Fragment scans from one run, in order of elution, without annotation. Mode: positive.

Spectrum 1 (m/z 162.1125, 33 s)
162.1128 = 999
160.1336 = 44
130.0455 = 31
103.0378 = 81
102.0915 = 116

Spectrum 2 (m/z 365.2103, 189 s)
365.2097 = 562
356.7081 = 116
356.2051 = 290
334.1810 = 82
333.1747 = 198
316.1833 = 106
302.1289 = 84
301.1539 = 74
300.1938 = 143
284.1217 = 85
262.1404 = 260
256.1258 = 63
245.1145 = 119
244.1311 = 82
228.1389 = 109
226.1152 = 63
214.1624 = 78
213.1591 = 970
212.1370 = 108
186.1646 = 145
185.1647 = 999
185.0915 = 226
169.0936 = 127
158.1037 = 96
157.1702 = 63
157.0982 = 358
147.1128 = 115
141.0992 = 162
130.0866 = 126
129.1001 = 152

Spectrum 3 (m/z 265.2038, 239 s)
265.2034 = 999
256.1982 = 51
253.1990 = 14
245.1816 = 19
244.1795 = 305
235.1737 = 158
228.1656 = 11
215.1768 = 11
214.1696 = 38
213.1619 = 14
211.1556 = 14
207.1618 = 55
206.1721 = 57
199.1585 = 16
198.1561 = 148
197.1327 = 13
185.1317 = 11
180.1390 = 11
176.1424 = 17
169.0990 = 13
161.1357 = 20
159.1201 = 12
155.0847 = 16
147.1205 = 12
145.1021 = 21
140.1071 = 15
126.0898 = 18
119.0853 = 15
117.0672 = 11
112.1123 = 12
107.0861 = 11
105.0690 = 15
95.0857 = 13

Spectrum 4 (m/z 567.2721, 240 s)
565.6037 = 999
565.5323 = 17
559.9453 = 17
415.1672 = 28
411.1876 = 28
409.2069 = 47
405.2090 = 17
391.1960 = 30
373.1724 = 17
355.1581 = 17
344.1275 = 33
318.1123 = 27
304.1629 = 29
276.1770 = 16
262.1381 = 79
258.1460 = 22
247.0723 = 32
244.1271 = 50
243.1346 = 18
241.1376 = 24
240.1334 = 60
226.1161 = 54
219.0794 = 18
215.1395 = 22
213.0859 = 71
201.0878 = 28
199.1087 = 20
195.1121 = 17
185.0907 = 38
147.1137 = 26
130.1042 = 30
130.0855 = 25
129.1026 = 166
120.0799 = 31
112.0383 = 19
102.0560 = 30

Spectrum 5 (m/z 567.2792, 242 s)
565.6045 = 999
565.3581 = 33
565.3078 = 45
565.0605 = 38
564.3534 = 43
560.2509 = 47
537.2922 = 54
456.2103 = 33
415.1671 = 39
409.2095 = 61
405.2156 = 35
391.1937 = 33
373.1770 = 45
354.1748 = 51
344.1233 = 94
341.1787 = 53
304.1667 = 51
263.1449 = 37
262.1418 = 131
247.0732 = 49
244.1262 = 101
243.1342 = 33
240.1347 = 78
226.1181 = 125
219.0760 = 45
215.1357 = 41
213.0848 = 159
209.0934 = 62
201.0895 = 80
198.1272 = 58
197.1293 = 37
175.0908 = 54
147.1113 = 77
130.0860 = 43
129.1021 = 236
104.0496 = 35

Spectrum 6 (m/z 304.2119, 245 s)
304.2109 = 999
245.1353 = 98
227.1268 = 84
145.0472 = 139
144.1021 = 74

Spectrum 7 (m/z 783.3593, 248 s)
783.3599 = 999
774.8591 = 66
670.3276 = 67
625.2585 = 67
605.2704 = 69
567.2772 = 59
551.2462 = 60
538.1864 = 73
530.1885 = 54
496.2348 = 162
454.2258 = 59
409.2104 = 55
350.1486 = 71
344.1239 = 56
292.0773 = 59
291.0675 = 105
262.1407 = 89
244.1312 = 157
226.1185 = 145
129.1028 = 178

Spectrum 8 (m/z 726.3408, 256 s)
726.3408 = 999
585.2339 = 60
544.2043 = 165
468.2049 = 48
415.1696 = 57
405.2155 = 67
355.1621 = 71
344.1283 = 58
295.1860 = 53
294.1788 = 190
277.1572 = 155
258.1473 = 90
244.1277 = 122
240.1360 = 167
226.1164 = 112
215.1345 = 75
213.0806 = 68
130.1068 = 60
129.1021 = 438

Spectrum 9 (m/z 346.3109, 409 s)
344.2789 = 999
327.1918 = 60
286.2162 = 68
285.2078 = 80
254.2573 = 49
144.1006 = 50

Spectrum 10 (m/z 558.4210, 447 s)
558.4200 = 999
543.3998 = 60
542.4020 = 112
541.3942 = 779
415.2503 = 58
371.2315 = 57
353.2122 = 51
265.1620 = 71
259.2237 = 67
221.1396 = 66
177.1134 = 81
171.1768 = 62
133.0844 = 147

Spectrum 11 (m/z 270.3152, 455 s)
270.3152 = 999
158.1904 = 229

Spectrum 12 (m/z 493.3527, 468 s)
493.3476 = 58
487.8333 = 45
487.3279 = 53
484.8379 = 54
479.3647 = 43
425.1410 = 36
406.2501 = 77
321.7369 = 60
313.2754 = 85
258.1098 = 47
243.1484 = 65
229.2132 = 55
221.1354 = 56
185.0764 = 41
184.0739 = 999
177.1118 = 50
124.9998 = 69
104.1051 = 116

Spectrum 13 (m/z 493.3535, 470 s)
478.3281 = 80
313.2732 = 54
258.1090 = 31
185.0750 = 30
184.0744 = 999
166.0635 = 15
125.0000 = 48
104.1074 = 200

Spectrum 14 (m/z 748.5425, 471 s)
748.5391 = 999
733.5096 = 48
732.5082 = 82
731.5117 = 166
309.1828 = 56
185.1939 = 55
184.0725 = 95
177.1111 = 65
133.0831 = 99

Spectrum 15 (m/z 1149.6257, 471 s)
1149.6318 = 411
1015.6793 = 51
1014.6602 = 98
1013.6490 = 150
600.4282 = 50
519.3199 = 141
518.3209 = 999
459.2542 = 126
104.1045 = 64

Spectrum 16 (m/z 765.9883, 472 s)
764.0062 = 59
762.9531 = 43
627.5397 = 79
519.3237 = 202
518.3211 = 999
460.2491 = 120
459.2454 = 614
184.0756 = 76
104.1083 = 126

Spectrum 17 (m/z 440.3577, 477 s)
440.3573 = 219
425.3350 = 43
424.3335 = 301
423.3313 = 999
398.2761 = 23
397.2704 = 55
380.3093 = 26
379.3073 = 54
335.2798 = 27
284.1786 = 40
283.1748 = 220
274.2455 = 31
273.2390 = 100
265.1615 = 33
230.2241 = 32
229.2146 = 127
221.1396 = 48
195.1196 = 29
185.1878 = 37
177.1107 = 123
133.0846 = 82

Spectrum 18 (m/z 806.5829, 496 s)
806.5817 = 999
789.5534 = 117
623.4990 = 55
184.0725 = 66
177.1148 = 80
146.9840 = 89
133.0859 = 96
117.0902 = 60

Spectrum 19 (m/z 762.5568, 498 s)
762.5562 = 999
760.5732 = 79
759.5701 = 166
758.5715 = 118
746.5355 = 106
745.5269 = 89
185.0786 = 76
184.0743 = 650
177.1107 = 70
133.0871 = 165

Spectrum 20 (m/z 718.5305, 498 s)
718.5304 = 999
702.5081 = 68
701.5056 = 146
514.8905 = 44
287.2582 = 66
265.1609 = 49
184.0712 = 112
133.0886 = 103

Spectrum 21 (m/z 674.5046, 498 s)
674.5051 = 999
658.4812 = 96
657.4727 = 179
503.3113 = 80
287.2530 = 50
243.2352 = 74
177.1097 = 68
133.0881 = 68

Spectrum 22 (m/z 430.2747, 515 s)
430.2740 = 999
324.3239 = 46

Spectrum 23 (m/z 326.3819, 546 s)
326.3807 = 999
187.2250 = 73
186.2225 = 491
184.2065 = 64

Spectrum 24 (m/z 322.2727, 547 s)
322.2764 = 145
186.2209 = 999
184.2060 = 236

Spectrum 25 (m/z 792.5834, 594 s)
792.5830 = 275
790.5276 = 243
789.5591 = 141
788.5563 = 69
780.5544 = 82
653.5411 = 54
650.5294 = 58
606.5523 = 77
605.5479 = 127
604.5432 = 68
279.2639 = 60
185.0737 = 68
184.0728 = 999
146.9798 = 99
124.9973 = 64

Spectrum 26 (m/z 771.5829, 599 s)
769.5844 = 361
768.5758 = 436
767.5845 = 130
629.5481 = 48
628.5344 = 126
627.5345 = 231
565.5180 = 54
342.2998 = 52
341.3047 = 115
185.0765 = 209
184.0734 = 999
146.9785 = 144
125.0010 = 85
104.1051 = 78

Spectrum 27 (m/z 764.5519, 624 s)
764.5588 = 24
762.5804 = 16
762.5008 = 17
761.5812 = 32
760.5952 = 33
760.5610 = 21
742.5320 = 24
628.5432 = 22
627.5385 = 66
577.5267 = 20
482.3650 = 12
185.0766 = 53
184.0737 = 999
146.9823 = 57
124.9999 = 45
104.1057 = 23

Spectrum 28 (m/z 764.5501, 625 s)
764.5486 = 25
762.6078 = 20
762.5067 = 20
761.5758 = 19
760.5723 = 29
709.4769 = 14
705.4727 = 12
627.5347 = 37
577.5054 = 22
482.3516 = 16
279.2655 = 13
186.0787 = 30
185.0767 = 42
184.0734 = 999
146.9819 = 35
124.9981 = 22
104.1091 = 15

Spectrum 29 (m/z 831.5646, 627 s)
831.5730 = 75
828.6115 = 29
776.5275 = 25
775.5219 = 69
774.4995 = 86
773.5034 = 133
772.4833 = 35
771.4767 = 24
652.5309 = 36
651.5349 = 67
650.5162 = 111
649.5125 = 201
647.4932 = 50
630.5537 = 23
628.5307 = 43
627.5195 = 52
185.0742 = 84
184.0729 = 999
146.9819 = 173

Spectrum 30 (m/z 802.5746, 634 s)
802.5631 = 341
800.6345 = 119
800.5745 = 163
799.6331 = 142
798.6195 = 205
791.5767 = 229
781.5452 = 96
747.4918 = 129
633.5159 = 117
623.5051 = 384
621.4760 = 111
601.5193 = 352
185.0795 = 119
184.0732 = 999
164.0078 = 128
146.9823 = 810

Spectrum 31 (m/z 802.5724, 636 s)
802.5696 = 417
800.6257 = 135
800.5759 = 153
799.6314 = 167
798.6174 = 142
794.5876 = 64
790.5836 = 101
747.4894 = 164
743.4993 = 137
623.5000 = 421
620.5053 = 62
602.5256 = 97
601.5148 = 291
491.2420 = 96
465.2374 = 100
185.0741 = 178
184.0729 = 757
146.9818 = 999

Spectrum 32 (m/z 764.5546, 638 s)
764.5562 = 115
762.4915 = 11
761.5814 = 20
760.5717 = 23
742.5344 = 11
705.4771 = 17
627.5376 = 21
625.5301 = 12
585.4686 = 12
578.5200 = 13
577.5112 = 14
563.5048 = 13
341.3029 = 14
327.2295 = 11
279.2686 = 21
186.0771 = 22
185.0755 = 22
184.0736 = 999
166.0600 = 10
146.9815 = 65
124.9985 = 34
120.9661 = 13

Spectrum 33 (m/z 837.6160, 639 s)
837.6179 = 69
835.6021 = 199
835.5077 = 42
834.5955 = 305
833.5820 = 105
769.5555 = 46
768.5577 = 41
653.5546 = 39
652.6069 = 57
650.5430 = 41
630.5380 = 34
629.5505 = 54
585.4919 = 41
327.2272 = 28
207.9973 = 27
185.0751 = 57
184.0738 = 999
146.9809 = 138
124.9998 = 47

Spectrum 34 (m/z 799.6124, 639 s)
797.6142 = 114
797.5195 = 13
796.6159 = 258
795.6047 = 172
794.6031 = 36
791.5625 = 18
784.5906 = 17
781.5587 = 11
780.5492 = 17
744.5195 = 13
615.5411 = 12
591.5304 = 12
186.0773 = 31
185.0762 = 125
184.0732 = 999
146.9809 = 55
125.0003 = 21

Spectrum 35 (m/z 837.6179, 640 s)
837.6194 = 70
835.6081 = 212
834.5954 = 228
834.5040 = 27
833.5787 = 73
747.4761 = 28
653.5286 = 29
652.6061 = 34
585.4968 = 38
207.9975 = 39
186.0773 = 29
185.0811 = 78
184.0726 = 999
146.9823 = 65
124.9991 = 34
104.1082 = 40

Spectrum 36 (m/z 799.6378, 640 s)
797.6129 = 166
796.6062 = 284
795.6076 = 153
794.5823 = 17
791.5640 = 18
789.5635 = 16
785.5852 = 22
781.5452 = 22
780.5388 = 24
768.5389 = 20
613.5068 = 24
186.0781 = 49
185.0769 = 241
184.0736 = 999
166.0614 = 16
162.9573 = 23
146.9821 = 70
124.9997 = 64

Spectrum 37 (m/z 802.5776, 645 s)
802.5793 = 138
800.6309 = 70
800.5272 = 69
799.6205 = 55
798.6129 = 63
796.5716 = 61
791.5679 = 65
790.5757 = 77
768.5529 = 79
747.5018 = 70
746.5718 = 60
742.5644 = 72
623.4985 = 130
607.4959 = 65
601.5188 = 174
185.0752 = 99
184.0723 = 999
146.9818 = 394
124.9988 = 63

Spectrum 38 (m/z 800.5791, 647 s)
798.6292 = 134
798.5333 = 25
797.6155 = 275
796.6145 = 284
794.5707 = 36
790.5703 = 87
788.5472 = 25
780.5449 = 41
769.5488 = 27
768.5353 = 51
744.4812 = 46
743.4897 = 33
731.4965 = 26
655.5849 = 25
623.4867 = 27
611.5433 = 27
592.5345 = 26
186.0778 = 70
185.0769 = 131
184.0732 = 999
146.9788 = 83

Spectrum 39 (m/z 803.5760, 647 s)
803.5777 = 85
801.6194 = 92
800.5405 = 83
797.6278 = 63
796.5849 = 90
794.5868 = 74
791.5702 = 93
790.5784 = 159
784.5682 = 89
768.5352 = 61
749.5125 = 70
748.4926 = 60
747.4910 = 279
745.5070 = 86
731.4919 = 77
625.5051 = 67
624.4973 = 252
623.5010 = 658
602.5270 = 65
601.5183 = 179
184.0727 = 999
146.9805 = 387

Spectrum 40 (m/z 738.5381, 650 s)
738.5403 = 122
735.5760 = 48
734.5630 = 71
683.4633 = 54
537.4837 = 66
279.2734 = 75
186.0750 = 58
185.0778 = 94
184.0724 = 999
146.9810 = 241

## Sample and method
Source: Homo sapiens
Mass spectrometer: maXis
Preparation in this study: Tissue sections extracted with ethyl acetate:methanol:water 2:2:1 (1 ml/g), dried, analysed by LC-MS/MS on a maXis high-resolution QTOF.
Material: lung tissue
Clinical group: cystic fibrosis
Extract: ethyl acetate:methanol:water 2:2:1
Project: Cystic Fibrosis Human lung tissue
Tags: cystic fibrosis, human tissue, lung
